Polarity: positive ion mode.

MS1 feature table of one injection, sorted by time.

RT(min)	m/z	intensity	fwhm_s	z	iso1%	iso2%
17.62	616.579	4.7e1	27	-	-	-
17.62	548.516	4.2e1	6	-	-	-
17.62	631.583	2.9e1	6	-	-	-
17.62	509.487	1.9e1	3	-	-	-
17.63	265.968	5.2e1	10	-	-	-
17.63	540.556	3.7e1	3	-	-	-
17.63	524.530	3.5e1	3	-	-	-
17.63	494.468	3.3e1	6	-	-	-
17.63	469.926	2.7e1	5	-	-	-
17.63	605.574	2.6e1	4	-	-	-
17.63	710.671	1.9e1	6	-	-	-
17.63	754.738	1.3e1	4	-	-	-
17.64	672.633	4.1e1	3	-	-	-
17.64	560.501	3.7e1	5	-	-	-
17.64	702.699	3.4e1	4	-	-	-
17.64	413.274	2.6e1	3	-	-	-
17.64	401.937	1.8e1	6	-	-	-
17.64	465.408	1.4e1	7	-	-	-
17.65	646.625	6.3e1	11	-	-	-
17.65	554.570	4.5e1	3	-	-	-
17.65	609.599	4.5e1	8	-	-	-
17.65	686.650	3.4e1	11	1	70	-
17.65	670.632	3.1e1	5	-	-	-
17.65	533.472	2.4e1	5	-	-	-
17.65	714.676	2.0e1	7	-	-	-
17.65	543.459	1.9e1	8	-	-	-
17.65	715.658	1.9e1	4	-	-	-
17.66	582.598	5.8e1	9	-	-	-
17.66	644.611	4.1e1	9	-	-	-
17.66	744.752	2.4e1	5	-	-	-
17.66	525.533	2.3e1	10	-	-	-
17.66	702.869	2.3e1	5	-	-	-
17.66	838.804	1.9e1	3	-	-	-
17.67	618.594	6.2e1	9	-	-	-
17.67	678.690	4.1e1	4	-	-	-
17.67	607.606	3.9e1	4	-	-	-
17.67	642.592	2.9e1	6	-	-	-
17.67	599.507	2.5e1	4	-	-	-
17.67	489.406	2.2e1	4	-	-	-
17.67	557.476	2.1e1	3	-	-	-
17.67	215.127	1.7e1	3	-	-	-
17.67	604.571	5.5e1	3	-	-	-
17.67	672.644	4.1e1	5	-	-	-
17.67	605.582	3.6e1	5	-	-	-
17.67	567.564	3.1e1	6	-	-	-
17.67	656.624	3.0e1	6	-	-	-
17.67	628.569	2.7e1	4	-	-	-
17.67	326.884	2.6e1	7	-	-	-
17.67	566.895	2.4e1	4	-	-	-
17.67	507.452	2.3e1	5	-	-	-
17.67	643.585	2.0e1	2	-	-	-
17.67	136.027	1.9e1	7	-	-	-
17.67	484.479	1.7e1	4	-	-	-
17.67	760.768	1.5e1	6	-	-	-
17.67	731.731	1.4e1	6	-	-	-
17.68	265.963	5.7e1	3	-	-	-
17.68	526.528	3.7e1	3	-	-	-
17.68	535.498	3.7e1	8	-	-	-
17.68	621.612	3.4e1	8	-	-	-
17.68	563.537	3.1e1	3	-	-	-
17.68	645.614	2.9e1	8	-	-	-
17.68	496.490	2.7e1	5	-	-	-
17.68	512.516	2.7e1	3	-	-	-
17.68	584.527	2.3e1	4	-	-	-
17.68	696.661	2.1e1	7	-	-	-
17.68	738.688	1.8e1	5	-	-	-
17.68	469.453	1.1e1	6	-	-	-
17.69	590.559	6.0e1	9	-	-	-
17.69	650.653	5.9e1	6	-	-	-
17.69	564.553	5.9e1	8	-	-	-
17.69	602.558	4.3e1	15	-	-	-
17.69	574.528	3.7e1	6	-	-	-
17.69	684.632	3.4e1	4	-	-	-
17.69	521.478	2.9e1	5	-	-	-
17.69	657.618	2.5e1	8	-	-	-
17.69	501.424	1.9e1	5	-	-	-
17.69	480.456	1.8e1	4	-	-	-
17.70	540.549	4.6e1	2	-	-	-
17.70	538.534	4.5e1	5	-	-	-
17.70	560.515	4.2e1	6	-	-	-
17.70	690.686	4.0e1	11	-	-	-
17.70	129.990	2.8e1	17	-	-	-
17.70	531.442	2.8e1	3	-	-	-
17.70	609.451	2.7e1	9	-	-	-
17.70	102.090	1.6e1	5	-	-	-
17.70	699.657	1.4e1	6	-	-	-
17.71	648.640	5.6e1	21	-	-	-
17.71	554.560	4.8e1	3	-	-	-
17.71	613.564	2.8e1	7	-	-	-
17.71	170.098	1.3e1	3	-	-	-
17.72	564.542	5.8e1	16	-	-	-
17.72	552.547	5.7e1	14	-	-	-
17.72	533.481	3.7e1	4	-	-	-
17.72	505.442	2.7e1	6	-	-	-
17.72	527.425	1.9e1	6	-	-	-
17.72	703.578	1.5e1	4	-	-	-
17.72	508.943	1.3e1	3	-	-	-
17.72	624.639	6.1e1	11	-	-	-
17.72	575.530	3.8e1	10	-	-	-
17.72	581.576	3.7e1	7	-	-	-
17.72	591.563	3.5e1	4	-	-	-
17.72	523.499	3.2e1	8	-	-	-
17.72	586.526	2.8e1	5	-	-	-
17.72	706.735	2.5e1	3	-	-	-
17.72	556.585	2.4e1	7	-	-	-
17.72	732.735	2.0e1	5	-	-	-
17.72	479.432	1.7e1	5	-	-	-
17.72	725.667	1.5e1	5	-	-	-
17.72	784.752	1.1e1	4	-	-	-
17.73	604.582	6.3e1	3	-	-	-
17.73	672.631	3.5e1	6	-	-	-
17.73	661.650	2.9e1	6	-	-	-
17.73	508.476	2.5e1	4	-	-	-
17.73	492.444	2.2e1	6	-	-	-
17.73	465.426	1.6e1	5	-	-	-
17.73	454.426	1.3e1	4	-	-	-
17.74	632.606	6.2e1	19	-	-	-
17.74	588.538	4.5e1	12	-	-	-
17.74	273.170	3.9e1	19	-	-	-
17.74	553.538	3.7e1	7	-	-	-
17.74	623.632	3.4e1	4	-	-	-
17.74	599.518	2.8e1	5	-	-	-
17.74	665.682	2.5e1	6	-	-	-
17.74	573.509	2.4e1	3	-	-	-
17.74	259.155	1.3e1	4	-	-	-
17.75	568.583	6.2e1	20	-	-	-
17.75	582.596	5.6e1	4	-	-	-
17.75	676.679	4.5e1	4	-	-	-
17.75	658.634	4.2e1	5	-	-	-
17.75	601.543	3.3e1	4	-	-	-
17.75	705.695	2.2e1	5	-	-	-
17.75	495.470	1.5e1	4	-	-	-
17.75	470.478	1.4e1	4	-	-	-
17.75	498.902	1.4e1	4	-	-	-
17.75	727.664	1.3e1	5	-	-	-
17.76	562.533	5.4e1	17	-	-	-
17.76	554.566	5.2e1	7	-	-	-
17.76	579.560	4.2e1	9	-	-	-
17.76	522.500	4.1e1	3	-	-	-
17.76	548.505	3.8e1	9	-	-	-
17.76	547.496	3.8e1	5	-	-	-
17.76	136.023	3.4e1	5	-	-	-
17.76	521.485	3.0e1	4	-	-	-
17.76	558.493	2.8e1	5	-	-	-
17.76	484.486	2.3e1	3	-	-	-
17.76	643.595	2.3e1	4	-	-	-
17.76	511.495	2.1e1	5	-	-	-
17.76	500.519	1.2e1	5	-	-	-
17.77	630.593	4.6e1	16	-	-	-
17.77	560.511	4.2e1	3	-	-	-
17.77	587.518	3.9e1	4	-	-	-
17.77	551.531	3.6e1	4	-	-	-
17.77	525.506	3.0e1	4	-	-	-
17.77	546.501	2.9e1	5	-	-	-
17.77	730.716	2.6e1	4	-	-	-
17.77	645.631	2.4e1	6	-	-	-
17.77	641.562	2.1e1	4	-	-	-
17.77	339.349	1.9e1	4	-	-	-
17.77	712.673	1.7e1	2	-	-	-
17.77	754.726	1.6e1	6	-	-	-
17.77	530.458	1.3e1	3	-	-	-
17.78	662.662	5.6e1	3	-	-	-
17.78	576.545	5.5e1	6	-	-	-
17.78	593.577	3.8e1	3	-	-	-
17.78	704.693	2.9e1	4	-	-	-
17.78	570.590	2.2e1	3	-	-	-
17.78	443.326	1.5e1	6	-	-	-
17.79	494.472	1.7e1	3	-	-	-
17.80	688.676	3.6e1	4	-	-	-
17.82	103.508	6.0e1	3	-	-	-
17.82	313.279	5.1e1	3	-	-	-
17.82	137.968	4.2e1	3	-	-	-
17.83	375.797	5.2e1	4	-	-	-
17.83	399.815	2.1e1	3	-	-	-
17.83	286.889	3.4e1	6	-	-	-
17.83	360.815	2.3e1	7	-	-	-
17.84	239.895	5.6e1	6	-	-	-
17.84	147.968	4.6e1	3	-	-	-
17.84	140.958	4.3e1	5	-	-	-
17.85	110.519	3.3e1	4	-	-	-
17.85	163.992	2.3e1	4	-	-	-
17.85	426.768	1.7e1	4	-	-	-
17.87	458.740	2.5e1	3	-	-	-
17.87	479.711	2.1e1	3	-	-	-
17.88	113.021	1.3e1	3	-	-	-
17.89	354.835	3.9e1	2	-	-	-
17.89	253.911	3.0e1	3	-	-	-
17.89	117.940	1.8e1	5	-	-	-
17.89	133.930	4.3e1	3	-	-	-
17.89	293.863	4.2e1	5	-	-	-
17.89	174.960	3.4e1	3	-	-	-
17.89	348.787	2.9e1	2	-	-	-
17.89	214.892	1.9e1	4	-	-	-
17.89	217.864	1.7e1	5	-	-	-
17.89	365.796	1.6e1	4	-	-	-
17.90	434.720	2.8e1	5	-	-	-
17.90	160.960	1.8e1	4	-	-	-
17.90	508.729	1.5e1	4	-	-	-
17.91	171.997	4.2e1	6	-	-	-
17.91	124.964	2.4e1	5	-	-	-
